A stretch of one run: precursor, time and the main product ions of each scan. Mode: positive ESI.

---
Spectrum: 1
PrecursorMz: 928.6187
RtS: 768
moz: [928.621, 757.472, 758.475, 233.192, 911.595, 759.476, 713.436, 912.610, 135.078, 391.188, 121.064, 277.217, 419.226, 913.616, 800.511, 177.117, 215.086, 247.931]
intensity: [100, 76, 28, 26, 18, 15, 13, 11, 11, 10, 9, 9, 8, 8, 8, 8, 8, 8]

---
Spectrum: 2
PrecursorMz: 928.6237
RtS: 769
moz: [757.475, 928.623, 758.481, 89.057, 133.087, 277.214, 911.584, 121.064, 271.145, 261.231, 815.036, 923.995, 759.477, 131.068, 165.090, 233.191, 150.067, 300.065]
intensity: [100, 94, 36, 17, 15, 13, 8, 8, 8, 7, 7, 7, 6, 6, 5, 5, 5, 5]

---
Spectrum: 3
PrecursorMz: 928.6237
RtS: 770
moz: [928.626, 757.465, 758.473, 233.189, 89.058, 713.446, 299.062, 165.085, 177.110, 669.419, 625.389, 925.036, 135.078, 121.058, 87.038, 131.069, 277.215, 911.623]
intensity: [100, 96, 70, 31, 27, 15, 14, 14, 13, 13, 12, 11, 11, 11, 10, 10, 10, 10]

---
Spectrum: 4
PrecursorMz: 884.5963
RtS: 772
moz: [884.592, 713.448, 714.444, 233.191, 89.056, 277.216, 133.084, 234.197, 715.442, 867.583, 150.067, 868.559, 147.078, 867.539, 352.781, 450.747, 586.254, 221.132]
intensity: [100, 46, 25, 23, 13, 13, 10, 10, 10, 8, 6, 6, 5, 5, 5, 5, 5, 4]

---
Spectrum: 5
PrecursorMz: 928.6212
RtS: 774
moz: [928.619, 757.469, 758.469, 133.083, 277.213, 759.468, 911.582, 669.417, 89.061, 121.062, 757.584, 209.114, 247.933, 233.189, 925.018, 789.499, 675.447, 145.060]
intensity: [100, 79, 28, 14, 13, 12, 12, 10, 9, 8, 7, 7, 6, 6, 5, 5, 4, 4]

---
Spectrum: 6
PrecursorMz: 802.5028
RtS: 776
moz: [802.501, 798.549, 463.253, 799.556, 479.238, 669.421, 799.486, 199.095, 243.125, 259.109, 262.101, 271.151, 232.091, 234.187, 729.400, 567.299, 798.362, 595.325]
intensity: [100, 8, 3, 3, 3, 3, 2, 2, 2, 2, 2, 2, 2, 2, 2, 2, 2, 2]

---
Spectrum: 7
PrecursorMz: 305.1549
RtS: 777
moz: [305.156, 303.144, 259.983, 234.043, 182.893, 90.978, 302.304]
intensity: [100, 4, 3, 3, 2, 2, 2]

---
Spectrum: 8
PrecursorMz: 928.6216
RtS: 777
moz: [928.622, 757.469, 758.472, 233.188, 759.481, 625.397, 277.210, 203.013, 177.111, 911.593, 121.061, 321.237, 419.227, 463.249, 501.228, 756.302, 223.066, 633.507]
intensity: [100, 86, 27, 16, 12, 10, 9, 9, 9, 9, 8, 6, 6, 6, 6, 5, 5, 5]

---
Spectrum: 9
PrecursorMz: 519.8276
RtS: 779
moz: [133.086, 511.315, 89.060, 503.305, 277.213, 511.817, 190.897, 508.839, 87.038, 517.343, 455.258, 147.078, 452.778, 444.251, 481.270, 509.348, 519.820, 270.152]
intensity: [100, 87, 81, 66, 53, 47, 39, 39, 39, 36, 30, 30, 28, 27, 24, 23, 22, 21]

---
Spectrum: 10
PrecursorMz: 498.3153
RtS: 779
moz: [495.317, 496.316, 494.321, 177.106, 89.059, 147.082, 430.772, 227.117, 284.814, 278.223, 495.257, 262.135, 433.239, 165.089, 481.305, 197.098, 204.100, 265.160]
intensity: [100, 21, 7, 7, 6, 5, 4, 3, 3, 3, 3, 2, 2, 2, 2, 2, 2, 2]

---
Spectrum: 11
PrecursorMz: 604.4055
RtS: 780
moz: [604.407, 277.219, 500.312, 233.189, 596.893, 278.215, 522.316, 515.790, 89.064, 597.410, 133.083, 149.096, 495.670, 568.309, 403.237, 538.347, 601.495, 118.097]
intensity: [100, 53, 17, 17, 14, 14, 14, 13, 12, 12, 11, 11, 11, 11, 10, 10, 10, 10]

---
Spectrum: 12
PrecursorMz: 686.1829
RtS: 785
moz: [299.061, 371.100, 355.068, 225.041, 223.063, 285.007, 297.081, 356.069, 372.099, 373.097, 686.181, 429.089, 300.057, 224.062, 227.040, 357.065, 359.026, 301.057]
intensity: [100, 98, 86, 77, 64, 38, 36, 34, 33, 30, 29, 25, 23, 23, 20, 18, 16, 16]

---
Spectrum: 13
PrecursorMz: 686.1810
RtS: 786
moz: [371.100, 355.069, 225.042, 299.060, 223.063, 372.100, 356.067, 285.008, 297.082, 301.059, 429.089, 226.042, 686.180, 286.010, 373.090, 300.064, 266.998, 281.050]
intensity: [100, 84, 76, 60, 59, 41, 35, 28, 23, 18, 17, 16, 16, 14, 14, 14, 13, 13]

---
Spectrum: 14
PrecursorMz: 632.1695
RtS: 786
moz: [632.172, 373.097, 374.096, 358.067, 225.064, 357.064, 301.056, 371.093, 227.037, 224.062, 287.005, 372.103, 223.062, 286.006, 297.085, 300.063, 447.121, 448.115]
intensity: [100, 51, 37, 29, 28, 28, 24, 23, 20, 19, 18, 17, 16, 16, 15, 15, 15, 14]

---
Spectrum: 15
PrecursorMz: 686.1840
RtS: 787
moz: [371.101, 299.062, 355.069, 225.042, 223.062, 372.102, 297.081, 356.070, 285.007, 373.094, 300.061, 281.050, 686.181, 359.029, 301.059, 429.090, 286.011, 226.042]
intensity: [100, 91, 83, 78, 54, 45, 39, 29, 26, 23, 23, 15, 15, 15, 14, 14, 14, 14]

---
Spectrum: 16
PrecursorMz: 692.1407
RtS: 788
moz: [692.138, 225.040, 625.395, 301.058, 299.065, 223.067, 300.066, 226.044, 277.218, 227.039, 372.110, 373.095, 224.059, 358.070, 355.078, 371.102, 689.187, 225.070]
intensity: [100, 50, 32, 32, 26, 24, 22, 21, 18, 18, 17, 17, 15, 14, 13, 12, 12, 12]

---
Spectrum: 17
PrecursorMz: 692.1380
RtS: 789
moz: [692.145, 301.057, 357.066, 190.902, 299.069, 226.043, 300.071, 227.040, 133.083, 374.084, 89.059, 223.065, 373.102, 225.045, 371.097, 688.399, 297.085, 233.189]
intensity: [100, 67, 43, 42, 42, 37, 37, 37, 36, 36, 34, 34, 32, 31, 31, 25, 24, 24]

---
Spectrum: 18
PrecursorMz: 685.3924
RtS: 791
moz: [685.391, 299.060, 355.068, 683.398, 225.041, 297.080, 285.012, 223.061, 373.080, 371.104, 429.086, 372.100, 281.051, 226.043, 681.999, 252.160, 183.096, 299.175]
intensity: [100, 19, 17, 12, 10, 9, 6, 6, 5, 5, 4, 4, 4, 3, 3, 2, 2, 2]

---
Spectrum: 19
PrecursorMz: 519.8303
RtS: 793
moz: [517.364, 190.902, 509.340, 511.823, 210.111, 508.833, 89.057, 133.081, 452.783, 121.064, 516.352, 503.320, 232.125, 283.873, 512.323, 265.167, 178.119, 188.126]
intensity: [100, 74, 67, 61, 52, 48, 46, 43, 41, 39, 37, 35, 33, 32, 30, 29, 27, 27]

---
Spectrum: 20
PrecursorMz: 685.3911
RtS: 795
moz: [685.389, 683.390, 225.041, 299.063, 683.428, 297.082, 371.097, 223.064, 625.386, 300.063, 359.028, 226.043, 281.049, 525.290, 117.088, 429.088, 283.039, 284.254]
intensity: [100, 15, 12, 11, 7, 7, 6, 6, 6, 5, 5, 4, 4, 4, 4, 4, 3, 3]

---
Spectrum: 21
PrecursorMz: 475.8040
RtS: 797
moz: [133.086, 459.281, 409.249, 177.114, 232.125, 276.148, 80.945, 473.355, 411.726, 472.766, 473.334, 301.719, 461.282, 165.096, 303.229, 451.232, 408.760, 133.067]
intensity: [100, 68, 56, 50, 46, 42, 41, 38, 36, 35, 35, 29, 29, 29, 28, 28, 27, 26]

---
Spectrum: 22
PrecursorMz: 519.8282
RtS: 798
moz: [133.082, 89.058, 503.297, 277.210, 508.841, 517.360, 221.137, 511.327, 453.270, 519.829, 177.111, 233.189, 168.918, 277.236, 232.125, 190.889, 511.824, 251.126]
intensity: [100, 79, 56, 48, 48, 48, 45, 45, 39, 35, 34, 33, 30, 30, 29, 28, 28, 27]

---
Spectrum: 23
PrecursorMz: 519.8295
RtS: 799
moz: [509.334, 133.086, 177.117, 517.844, 511.828, 452.765, 517.349, 190.898, 321.234, 453.274, 503.270, 106.047, 278.223, 311.705, 508.815, 115.039, 451.237, 239.151]
intensity: [100, 64, 61, 60, 49, 45, 43, 42, 41, 36, 33, 32, 32, 32, 30, 28, 28, 27]

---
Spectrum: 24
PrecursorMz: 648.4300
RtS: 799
moz: [648.432, 133.083, 581.367, 121.065, 87.044, 321.239, 645.371, 368.259, 278.214, 233.184, 442.728, 481.280, 231.977, 573.085, 248.087, 299.184, 509.905, 265.165]
intensity: [100, 29, 24, 14, 12, 12, 12, 11, 9, 9, 9, 9, 9, 8, 8, 8, 8, 8]

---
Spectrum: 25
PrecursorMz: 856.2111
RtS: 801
moz: [373.097, 856.211, 371.100, 357.066, 355.069, 299.061, 372.100, 285.011, 447.117, 356.072, 301.057, 223.063, 300.060, 225.043, 287.007, 431.085, 360.026, 359.032]
intensity: [100, 98, 90, 82, 80, 79, 59, 55, 52, 52, 45, 43, 37, 35, 33, 32, 29, 27]

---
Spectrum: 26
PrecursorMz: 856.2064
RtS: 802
moz: [856.208, 373.094, 371.097, 357.068, 372.101, 299.060, 355.069, 225.040, 223.064, 285.006, 447.116, 431.092, 301.057, 374.101, 356.072, 300.057, 361.020, 446.116]
intensity: [100, 79, 65, 60, 54, 52, 46, 44, 41, 38, 36, 28, 26, 26, 24, 23, 22, 21]

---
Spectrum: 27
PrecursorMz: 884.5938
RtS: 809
moz: [884.596, 713.442, 133.083, 277.215, 233.189, 89.058, 714.448, 757.474, 867.554, 177.112, 121.062, 758.470, 147.076, 868.572, 237.138, 715.453, 881.581, 867.501]
intensity: [100, 55, 25, 22, 18, 11, 10, 10, 8, 7, 7, 7, 6, 5, 5, 5, 5, 4]

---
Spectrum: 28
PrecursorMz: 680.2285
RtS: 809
moz: [299.059, 225.042, 355.073, 680.229, 285.016, 678.444, 300.064, 371.098, 665.202, 664.187, 500.302, 167.053, 429.088, 207.032, 223.064, 663.201, 356.066, 303.023]
intensity: [100, 80, 73, 62, 47, 47, 43, 42, 34, 33, 31, 30, 29, 28, 28, 27, 26, 25]

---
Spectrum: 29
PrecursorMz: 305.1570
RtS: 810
moz: [305.157, 303.141, 91.056, 149.044, 162.986]
intensity: [100, 6, 4, 4, 4]

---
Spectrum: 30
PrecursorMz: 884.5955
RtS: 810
moz: [884.596, 713.446, 714.445, 133.085, 233.185, 89.058, 277.211, 715.456, 287.150, 90.059, 177.107, 867.565, 165.091, 259.204, 801.498, 419.219, 868.565, 234.188]
intensity: [100, 55, 26, 19, 16, 12, 11, 7, 7, 6, 5, 5, 5, 4, 4, 4, 4, 4]

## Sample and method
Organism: Citrus sinensis
Instrument: maXis 4G
Material: leaf
Extract: ethanol (100%)
Study: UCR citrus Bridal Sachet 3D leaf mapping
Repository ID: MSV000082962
